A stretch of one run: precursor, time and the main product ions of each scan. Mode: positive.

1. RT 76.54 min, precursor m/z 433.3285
Ion m/z,intensity
85.104,26
127.072,48
141.074,64
275.108,100
289.110,90
293.169,27
307.172,24
320.939,35
322.964,30
415.363,18

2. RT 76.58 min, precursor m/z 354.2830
Ion m/z,intensity
103.059,100
175.082,71
266.952,4
336.391,7
337.206,29

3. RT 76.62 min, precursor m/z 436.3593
Ion m/z,intensity
100.115,51
322.978,7
324.996,5
376.257,3
390.471,4
391.306,100
401.356,3
417.426,4
418.397,23
419.328,8

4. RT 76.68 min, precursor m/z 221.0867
Ion m/z,intensity
133.105,11
147.089,6
160.964,32
163.141,15
165.121,6
175.105,17
179.106,16
193.175,9
203.122,100
204.082,17

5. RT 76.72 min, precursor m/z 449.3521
Ion m/z,intensity
85.103,25
141.015,71
142.045,58
289.191,31
290.141,94
291.133,100
308.182,28
309.129,32
431.325,77
433.062,32

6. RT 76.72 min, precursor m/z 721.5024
Ion m/z,intensity
100.112,11
107.930,4
171.159,5
184.072,100
185.076,12
322.801,4
328.656,4
647.460,4
661.838,5
665.798,4

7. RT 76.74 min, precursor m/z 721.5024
Ion m/z,intensity
184.089,30
591.213,21
645.561,22
647.530,18
661.535,100
663.493,36
665.322,24
703.050,91
703.742,97
704.670,37

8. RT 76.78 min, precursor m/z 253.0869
Ion m/z,intensity
123.083,5
137.098,3
168.972,6
193.088,14
195.031,18
197.168,4
206.994,6
210.959,100
217.192,10
235.158,52

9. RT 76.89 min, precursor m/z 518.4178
Ion m/z,intensity
419.356,64
455.363,16
458.451,18
460.467,13
473.393,33
482.764,14
483.430,16
499.568,18
500.425,100
501.355,54

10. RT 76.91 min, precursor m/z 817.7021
Ion m/z,intensity
183.986,100
185.011,18
632.702,6
718.297,4
757.756,14
759.584,7
781.872,5
798.971,24
799.765,73
800.856,11

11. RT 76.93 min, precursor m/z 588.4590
Ion m/z,intensity
142.102,34
447.473,15
489.191,14
528.413,18
530.498,28
531.505,7
553.484,10
569.887,24
570.574,100
571.512,39

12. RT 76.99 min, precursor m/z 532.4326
Ion m/z,intensity
123.020,4
402.304,4
415.415,5
433.264,41
469.294,5
474.447,6
487.352,12
497.371,5
514.391,57
515.368,100

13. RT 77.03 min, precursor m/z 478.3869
Ion m/z,intensity
371.187,4
379.313,3
418.390,4
420.339,4
433.305,100
460.331,24
461.296,22

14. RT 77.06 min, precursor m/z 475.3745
Ion m/z,intensity
141.141,11
169.137,12
289.065,20
303.240,15
307.215,14
317.181,17
321.212,11
363.161,12
419.213,100
457.383,52

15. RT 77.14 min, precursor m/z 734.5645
Ion m/z,intensity
183.980,100
674.603,3
716.001,3
716.742,15
717.721,5

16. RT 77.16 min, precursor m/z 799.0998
Ion m/z,intensity
184.167,25
524.613,14
547.385,15
553.740,16
738.703,13
739.673,49
740.662,39
763.752,17
780.818,93
781.797,100

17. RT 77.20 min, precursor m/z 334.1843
Ion m/z,intensity
97.078,29
101.090,30
113.127,28
115.061,29
149.036,25
167.062,23
169.125,22
171.138,25
316.216,100
317.263,67

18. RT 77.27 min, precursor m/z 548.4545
Ion m/z,intensity
305.317,21
418.348,14
448.527,27
449.412,43
488.343,31
490.400,23
512.416,19
529.424,16
530.479,100
531.524,46

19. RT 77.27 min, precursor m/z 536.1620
Ion m/z,intensity
149.044,60
167.054,12
221.083,13
281.050,79
299.060,100
344.974,27
359.026,15
415.034,39
417.855,15
476.867,12

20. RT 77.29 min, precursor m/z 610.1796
Ion m/z,intensity
149.044,46
221.083,52
239.093,24
266.997,15
281.049,30
285.008,100
299.060,42
355.068,92
400.982,25
418.993,16

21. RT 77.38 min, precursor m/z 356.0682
Ion m/z,intensity
266.998,7
267.998,12
269.977,4
285.008,47
286.008,86
340.037,4
356.069,100

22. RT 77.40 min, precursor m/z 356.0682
Ion m/z,intensity
100.140,23
103.069,65
104.077,30
175.092,32
176.133,31
267.093,51
268.009,100
296.250,16
338.258,61
339.242,43

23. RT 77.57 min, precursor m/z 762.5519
Ion m/z,intensity
100.112,100
124.999,4
184.072,83
185.076,2
439.201,4
495.263,25
551.325,13
607.389,4

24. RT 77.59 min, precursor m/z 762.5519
Ion m/z,intensity
184.034,16
577.602,3
607.396,9
663.477,100
664.304,2
744.766,7
745.631,3

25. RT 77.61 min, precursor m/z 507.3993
Ion m/z,intensity
445.388,5
447.387,11
448.368,10
449.420,10
450.159,6
461.444,19
462.372,100
471.489,9
489.414,80
490.358,11

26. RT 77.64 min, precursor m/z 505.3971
Ion m/z,intensity
375.207,14
431.266,18
445.299,18
446.778,20
447.533,21
460.153,22
469.452,17
487.429,100
488.369,31
497.068,24

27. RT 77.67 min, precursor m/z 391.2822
Ion m/z,intensity
113.086,35
148.950,95
166.956,19
261.045,21
279.090,100
355.253,2
373.278,10
374.193,2

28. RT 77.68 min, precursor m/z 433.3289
Ion m/z,intensity
85.114,36
127.020,58
141.070,59
275.055,100
289.109,98
293.098,30
307.233,26
320.902,51
322.893,40
415.352,21

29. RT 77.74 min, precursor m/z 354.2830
Ion m/z,intensity
103.043,100
175.049,70
266.979,6
336.355,8
337.236,31

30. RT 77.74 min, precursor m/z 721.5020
Ion m/z,intensity
100.111,11
135.116,5
184.072,100
185.076,16
222.804,5
358.207,5
382.832,5
396.915,5
498.734,5
524.575,5

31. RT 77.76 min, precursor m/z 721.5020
Ion m/z,intensity
184.092,27
591.564,16
633.621,14
647.521,26
661.491,76
663.592,22
676.876,17
702.931,30
703.736,100
704.680,36

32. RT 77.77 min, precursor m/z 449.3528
Ion m/z,intensity
85.113,25
141.073,76
142.084,64
289.199,32
290.177,97
291.126,100
308.166,23
309.271,35
431.349,71
433.236,34

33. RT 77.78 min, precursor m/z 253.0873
Ion m/z,intensity
100.112,7
108.926,71
109.101,4
116.967,9
126.936,13
132.962,21
150.973,5
168.983,100
195.035,8
211.030,18

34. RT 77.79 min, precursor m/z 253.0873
Ion m/z,intensity
151.176,5
168.999,7
179.133,4
193.035,18
195.047,26
207.208,5
210.981,100
217.135,13
235.091,47
235.976,5

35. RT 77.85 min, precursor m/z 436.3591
Ion m/z,intensity
100.066,53
306.134,3
322.914,5
323.975,4
324.913,5
376.293,4
391.246,100
417.424,5
418.382,22
419.231,11

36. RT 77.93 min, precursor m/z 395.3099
Ion m/z,intensity
109.091,8
123.073,8
151.090,11
165.141,9
335.180,17
337.185,9
349.157,8
359.382,22
377.268,100
378.277,16

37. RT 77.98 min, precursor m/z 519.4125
Ion m/z,intensity
420.391,11
443.368,8
445.399,9
459.451,14
461.235,26
474.445,8
483.557,9
501.373,100
502.432,20
503.346,11

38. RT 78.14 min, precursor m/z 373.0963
Ion m/z,intensity
195.035,9
196.038,9
268.995,15
273.975,41
285.008,26
286.009,17
287.005,95
297.974,9
315.001,51
357.065,100

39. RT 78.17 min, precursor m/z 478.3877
Ion m/z,intensity
371.197,5
379.287,2
404.406,2
415.269,2
418.338,5
420.322,4
433.323,100
442.335,3
460.410,26
461.263,22

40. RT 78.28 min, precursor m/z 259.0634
Ion m/z,intensity
151.121,13
161.167,15
175.169,18
198.155,14
199.089,66
215.074,26
216.237,12
217.144,56
241.131,100
242.116,48

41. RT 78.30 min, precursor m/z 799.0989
Ion m/z,intensity
184.031,18
525.572,12
605.268,14
657.841,13
738.720,15
739.633,46
740.754,26
780.753,73
781.735,100
782.846,14

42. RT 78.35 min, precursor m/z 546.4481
Ion m/z,intensity
447.336,100
486.354,2
488.352,4
511.400,4
528.330,6
529.477,19

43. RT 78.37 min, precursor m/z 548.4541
Ion m/z,intensity
306.192,11
418.361,11
448.441,14
449.383,44
475.514,14
488.446,12
490.263,19
491.253,11
530.508,100
531.482,39

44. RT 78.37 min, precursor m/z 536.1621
Ion m/z,intensity
149.044,61
167.054,13
221.083,13
281.050,75
299.060,100
344.974,24
359.027,15
415.034,40
417.855,19
476.867,14

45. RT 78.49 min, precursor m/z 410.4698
Ion m/z,intensity
100.129,12
217.032,30
311.231,8
350.378,15
352.182,16
365.323,8
369.195,8
374.336,13
392.293,100
393.289,38

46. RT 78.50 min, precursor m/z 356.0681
Ion m/z,intensity
266.997,4
267.998,7
268.979,1
269.976,2
285.008,27
286.008,49
340.037,2
356.068,100

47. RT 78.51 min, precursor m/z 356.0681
Ion m/z,intensity
100.136,14
103.060,48
104.082,23
175.166,22
176.104,32
267.013,38
267.971,100
337.282,14
338.238,47
339.295,38

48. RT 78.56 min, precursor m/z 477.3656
Ion m/z,intensity
370.147,18
403.316,10
415.432,9
417.260,15
419.349,11
421.395,8
431.496,11
441.460,9
459.437,100
460.243,67

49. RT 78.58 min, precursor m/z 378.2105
Ion m/z,intensity
248.266,11
315.211,13
318.257,14
319.145,10
320.265,16
333.342,12
343.222,13
359.437,15
360.304,100
361.305,52

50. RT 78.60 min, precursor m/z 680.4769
Ion m/z,intensity
606.467,6
607.492,3
620.353,5
622.493,5
623.493,3
624.509,29
627.207,6
644.739,6
662.481,100
663.618,22

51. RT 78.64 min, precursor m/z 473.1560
Ion m/z,intensity
100.112,5
103.075,16
116.967,17
167.152,5
181.082,3
195.035,100
237.082,40
267.117,4
361.154,13
417.216,19

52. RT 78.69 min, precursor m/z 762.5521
Ion m/z,intensity
100.112,95
124.999,5
184.072,100
185.076,3
439.202,4
495.263,24
551.326,14
607.388,3

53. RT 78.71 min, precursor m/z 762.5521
Ion m/z,intensity
184.066,19
577.635,2
607.448,10
662.710,4
663.537,100
664.765,3
744.059,3
744.812,7
745.670,4

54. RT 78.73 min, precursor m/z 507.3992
Ion m/z,intensity
447.354,17
448.417,11
449.233,10
450.035,9
461.396,14
462.454,100
471.515,12
488.840,9
489.506,77
490.413,12

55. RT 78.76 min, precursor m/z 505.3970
Ion m/z,intensity
283.103,10
405.265,8
444.735,9
445.435,17
447.408,22
448.398,12
460.565,9
486.713,24
487.522,100
488.411,23

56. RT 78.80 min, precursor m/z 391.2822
Ion m/z,intensity
113.087,31
148.985,96
166.996,20
233.131,3
261.007,21
279.135,100
279.928,3
333.287,2
373.334,14
374.297,3

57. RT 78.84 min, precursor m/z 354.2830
Ion m/z,intensity
103.045,100
175.045,71
266.998,7
336.353,7
337.201,32

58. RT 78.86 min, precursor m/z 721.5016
Ion m/z,intensity
100.112,9
147.963,4
166.840,3
183.233,4
184.072,100
185.076,13
200.941,3
321.133,4
443.285,4
598.629,4

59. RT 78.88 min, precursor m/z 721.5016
Ion m/z,intensity
184.076,30
485.305,21
591.519,15
623.580,23
633.746,17
661.529,48
663.472,16
703.017,31
703.656,100
704.545,31

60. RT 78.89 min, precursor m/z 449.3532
Ion m/z,intensity
85.121,33
141.062,81
142.084,68
289.124,44
290.171,100
291.135,92
308.191,24
309.238,31
431.350,84
433.203,38

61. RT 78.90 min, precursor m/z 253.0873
Ion m/z,intensity
100.112,5
108.926,58
116.968,7
126.936,13
132.962,19
150.973,4
168.983,100
195.035,10
211.030,19
217.157,4

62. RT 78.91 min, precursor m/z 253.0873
Ion m/z,intensity
123.117,3
151.002,4
169.083,7
193.047,16
195.067,26
197.169,7
207.181,5
211.046,100
217.213,9
235.192,53

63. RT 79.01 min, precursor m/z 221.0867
Ion m/z,intensity
102.952,4
104.967,9
116.967,6
118.983,77
132.999,5
136.994,2
160.926,2
161.030,49
179.040,17
221.086,100

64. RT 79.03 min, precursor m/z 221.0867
Ion m/z,intensity
109.136,7
123.026,7
137.060,7
161.055,35
163.181,21
165.192,7
175.177,14
179.072,10
193.179,8
203.109,100

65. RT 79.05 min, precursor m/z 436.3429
Ion m/z,intensity
100.026,49
322.933,4
324.937,4
391.231,100
392.196,4
400.322,4
401.254,4
417.327,6
418.304,26
419.273,8

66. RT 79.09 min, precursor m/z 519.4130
Ion m/z,intensity
387.217,8
445.263,13
459.384,20
461.308,19
474.361,7
483.480,9
501.333,100
502.318,20
503.229,9
519.406,59

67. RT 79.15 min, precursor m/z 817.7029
Ion m/z,intensity
184.002,100
185.082,20
185.965,7
671.739,5
757.684,8
758.784,5
759.584,6
799.091,10
799.788,58
800.728,13

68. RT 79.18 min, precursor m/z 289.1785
Ion m/z,intensity
106.092,29
107.131,17
227.221,13
228.113,20
229.033,51
229.963,15
231.125,15
253.242,8
271.163,100
272.107,33

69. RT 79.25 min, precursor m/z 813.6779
Ion m/z,intensity
184.000,100
618.843,3
628.594,17
753.722,5
754.684,5
794.969,3
795.752,32
796.782,3

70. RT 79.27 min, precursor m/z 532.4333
Ion m/z,intensity
433.393,35
469.401,6
472.436,14
473.375,7
474.457,12
487.419,8
490.389,6
513.912,9
514.539,68
515.559,100

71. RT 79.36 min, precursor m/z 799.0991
Ion m/z,intensity
100.112,18
184.072,100
185.077,7
195.099,8
314.924,11
344.973,7
384.104,7
428.066,13
429.063,67
739.559,12

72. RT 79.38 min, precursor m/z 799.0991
Ion m/z,intensity
183.986,19
429.057,19
711.714,13
739.589,100
740.645,30
741.679,17
755.690,19
756.667,14
780.814,49
781.724,90

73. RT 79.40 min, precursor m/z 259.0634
Ion m/z,intensity
143.097,20
147.173,15
157.181,18
159.152,16
187.152,16
199.116,31
217.121,76
231.212,18
241.240,100
242.183,36

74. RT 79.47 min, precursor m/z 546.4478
Ion m/z,intensity
447.356,100
488.152,4
501.352,2
528.517,12
529.496,12

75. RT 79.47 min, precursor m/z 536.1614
Ion m/z,intensity
149.044,49
221.083,12
281.050,76
299.060,100
341.016,10
344.975,16
359.027,15
415.035,53
417.855,25
476.868,48

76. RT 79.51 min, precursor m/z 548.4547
Ion m/z,intensity
305.303,11
448.407,12
449.459,32
475.538,16
488.436,30
490.239,11
491.168,15
513.389,13
530.432,100
531.371,38

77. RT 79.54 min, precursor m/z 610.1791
Ion m/z,intensity
149.044,49
221.083,60
239.093,26
281.050,35
283.262,24
285.008,100
299.060,46
344.974,16
355.068,98
400.982,27

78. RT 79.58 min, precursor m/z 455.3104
Ion m/z,intensity
315.207,18
325.225,16
367.221,16
381.210,25
395.202,51
397.259,21
399.190,17
436.734,22
437.363,100
438.409,54

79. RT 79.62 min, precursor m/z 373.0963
Ion m/z,intensity
196.038,11
197.039,9
268.995,10
273.975,57
285.008,18
286.009,13
287.005,85
297.974,13
315.001,72
357.066,100

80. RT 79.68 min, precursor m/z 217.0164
Ion m/z,intensity
155.107,60
157.051,84
157.995,60
159.070,22
173.151,83
175.118,32
176.024,39
189.209,28
199.147,100
200.171,24

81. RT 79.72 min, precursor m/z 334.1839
Ion m/z,intensity
97.094,35
99.066,23
101.050,24
115.120,26
148.929,24
169.045,22
170.957,28
299.023,28
316.159,85
317.120,100

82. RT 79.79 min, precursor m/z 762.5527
Ion m/z,intensity
100.112,100
184.072,83
185.076,3
495.263,8
551.325,15
607.387,12
663.453,2

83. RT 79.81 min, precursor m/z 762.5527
Ion m/z,intensity
183.997,17
577.577,3
607.361,10
663.477,100
664.326,2
744.712,7
745.729,4

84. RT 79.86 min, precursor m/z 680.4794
Ion m/z,intensity
606.421,5
620.407,6
622.602,7
623.581,5
624.453,25
627.055,11
635.774,4
645.510,4
662.461,100
663.533,30

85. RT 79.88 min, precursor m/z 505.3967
Ion m/z,intensity
417.270,11
445.319,15
447.144,18
460.365,12
469.463,9
470.262,10
486.526,9
487.424,100
488.391,15
497.057,28

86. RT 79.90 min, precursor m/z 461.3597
Ion m/z,intensity
100.112,12
101.115,4
149.022,100
176.886,3
216.053,3
255.119,10
387.169,10
389.247,5
399.185,3
415.751,3

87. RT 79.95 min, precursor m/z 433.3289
Ion m/z,intensity
85.091,29
127.059,59
141.043,69
275.068,95
289.049,100
293.130,32
307.150,22
320.875,56
322.889,41
415.326,22

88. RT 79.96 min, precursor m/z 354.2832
Ion m/z,intensity
103.059,100
175.052,70
266.900,9
336.395,7
337.226,34

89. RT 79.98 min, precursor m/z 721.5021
Ion m/z,intensity
100.112,10
123.041,5
123.113,4
184.072,100
185.076,10
277.301,4
280.333,5
416.661,5
496.012,4
533.398,5

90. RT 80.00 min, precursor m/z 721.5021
Ion m/z,intensity
183.966,27
517.407,13
623.682,13
633.469,21
660.847,13
661.510,67
663.504,15
702.799,13
703.666,100
704.679,21

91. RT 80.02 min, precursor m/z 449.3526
Ion m/z,intensity
85.086,31
141.021,80
142.029,60
289.175,45
290.164,97
291.116,100
308.135,38
309.137,37
431.383,81
433.137,29

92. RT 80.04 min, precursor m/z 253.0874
Ion m/z,intensity
123.108,4
169.006,6
193.083,14
195.004,21
197.026,6
207.161,5
210.999,100
217.143,10
225.140,5
235.125,57

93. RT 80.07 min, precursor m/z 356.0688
Ion m/z,intensity
266.997,8
267.998,12
268.977,2
269.976,4
285.008,43
286.008,84
340.038,3
356.069,100

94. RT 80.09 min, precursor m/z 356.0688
Ion m/z,intensity
103.047,53
104.051,23
175.111,17
176.082,21
266.986,42
267.974,100
296.025,13
337.356,13
338.229,44
339.191,34

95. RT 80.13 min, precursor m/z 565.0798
Ion m/z,intensity
95.085,65
97.101,57
100.111,100
109.100,75
123.116,59
137.131,33
195.034,30
267.268,50
282.277,67
310.310,92

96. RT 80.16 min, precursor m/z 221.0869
Ion m/z,intensity
90.952,2
102.952,4
104.968,11
116.968,8
118.983,95
132.999,5
160.926,3
161.030,55
179.040,20
221.086,100

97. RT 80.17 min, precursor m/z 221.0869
Ion m/z,intensity
133.166,8
137.170,8
161.022,54
163.095,18
165.091,15
175.143,10
179.067,14
193.155,8
203.122,100
204.179,12

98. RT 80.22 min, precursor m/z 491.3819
Ion m/z,intensity
403.402,15
417.389,11
431.340,30
433.447,12
435.193,17
447.420,11
449.908,15
473.380,100
474.472,13
482.965,17

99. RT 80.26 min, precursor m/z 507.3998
Ion m/z,intensity
447.330,24
448.420,7
449.277,13
450.020,19
461.486,15
462.356,100
471.487,12
488.573,9
489.426,90
490.282,18

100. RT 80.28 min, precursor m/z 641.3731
Ion m/z,intensity
195.017,26
283.297,35
284.262,14
311.339,13
511.409,14
581.373,46
583.395,24
622.649,29
623.617,100
624.576,25

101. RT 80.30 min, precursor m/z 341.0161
Ion m/z,intensity
183.138,13
209.070,30
253.248,13
281.195,77
283.125,14
295.244,13
299.324,24
305.188,19
322.314,30
323.222,100

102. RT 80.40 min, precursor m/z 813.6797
Ion m/z,intensity
184.005,100
619.308,3
627.640,3
628.575,17
751.894,3
753.609,4
754.732,4
755.712,6
795.704,48
796.728,3

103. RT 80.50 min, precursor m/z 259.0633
Ion m/z,intensity
147.128,27
163.161,17
175.198,24
189.153,31
199.164,60
200.031,21
201.200,49
217.109,80
241.246,100
242.208,80

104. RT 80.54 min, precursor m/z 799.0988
Ion m/z,intensity
429.044,24
605.128,18
738.791,19
739.646,91
740.805,69
755.651,18
756.615,18
780.915,100
781.712,92
782.672,24

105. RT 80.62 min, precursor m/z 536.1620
Ion m/z,intensity
149.044,47
167.054,11
281.050,79
299.060,100
341.016,12
344.975,15
359.027,15
415.035,55
417.855,30
476.868,55

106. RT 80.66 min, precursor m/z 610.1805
Ion m/z,intensity
149.044,43
221.083,54
239.094,23
266.998,16
281.050,32
283.262,23
285.008,100
299.060,40
355.068,82
400.982,22

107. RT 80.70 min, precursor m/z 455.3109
Ion m/z,intensity
208.982,13
315.094,12
325.203,16
329.271,13
367.320,18
381.184,17
395.271,24
399.208,20
437.353,100
438.379,39

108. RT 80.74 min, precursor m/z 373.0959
Ion m/z,intensity
195.034,8
196.038,7
268.995,12
273.975,37
285.008,21
286.008,15
287.005,84
297.974,10
315.001,51
357.066,100

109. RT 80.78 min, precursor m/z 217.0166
Ion m/z,intensity
115.084,13
155.087,49
157.154,82
158.075,32
173.082,100
175.126,25
176.001,18
189.141,12
199.155,95
200.142,23

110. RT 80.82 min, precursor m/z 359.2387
Ion m/z,intensity
211.055,18
255.189,13
271.155,22
285.247,20
299.261,37
302.171,14
303.210,25
316.926,25
341.199,100
342.293,40

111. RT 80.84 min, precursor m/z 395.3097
Ion m/z,intensity
109.081,9
123.101,11
151.066,15
193.141,11
307.149,11
335.164,39
349.349,11
359.281,22
377.295,100
378.277,13

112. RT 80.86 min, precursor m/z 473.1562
Ion m/z,intensity
103.075,15
116.967,15
195.035,100
237.081,39
255.119,5
267.120,5
281.133,4
341.159,4
361.154,8
417.217,16

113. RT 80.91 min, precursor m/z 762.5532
Ion m/z,intensity
100.112,100
184.072,70
185.076,3
495.263,8
551.325,14
607.388,10
663.450,3

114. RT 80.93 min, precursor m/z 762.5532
Ion m/z,intensity
184.025,16
577.663,3
607.572,7
663.490,100
664.396,4
744.753,6
745.708,3

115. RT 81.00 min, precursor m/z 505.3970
Ion m/z,intensity
391.283,14
431.422,20
445.477,21
447.305,35
459.410,16
469.430,24
486.852,31
487.477,100
488.208,55
497.017,19

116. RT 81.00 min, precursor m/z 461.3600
Ion m/z,intensity
100.111,7
123.041,5
149.022,100
167.034,6
195.032,5
251.780,3
255.117,3
293.713,4
327.790,4
387.170,11

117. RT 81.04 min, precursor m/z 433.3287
Ion m/z,intensity
85.090,33
127.077,56
141.064,65
275.085,100
289.163,84
293.135,29
307.175,24
320.948,53
322.924,43
415.377,26

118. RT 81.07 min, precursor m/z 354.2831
Ion m/z,intensity
103.064,100
175.008,71
266.929,6
336.365,8
337.226,34

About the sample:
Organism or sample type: Mus musculus
Acquired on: LTQ Orbitrap Velos Pro
Preparation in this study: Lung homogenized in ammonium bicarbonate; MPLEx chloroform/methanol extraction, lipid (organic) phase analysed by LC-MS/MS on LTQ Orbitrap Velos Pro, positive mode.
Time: 1 days
Material: lung
Method: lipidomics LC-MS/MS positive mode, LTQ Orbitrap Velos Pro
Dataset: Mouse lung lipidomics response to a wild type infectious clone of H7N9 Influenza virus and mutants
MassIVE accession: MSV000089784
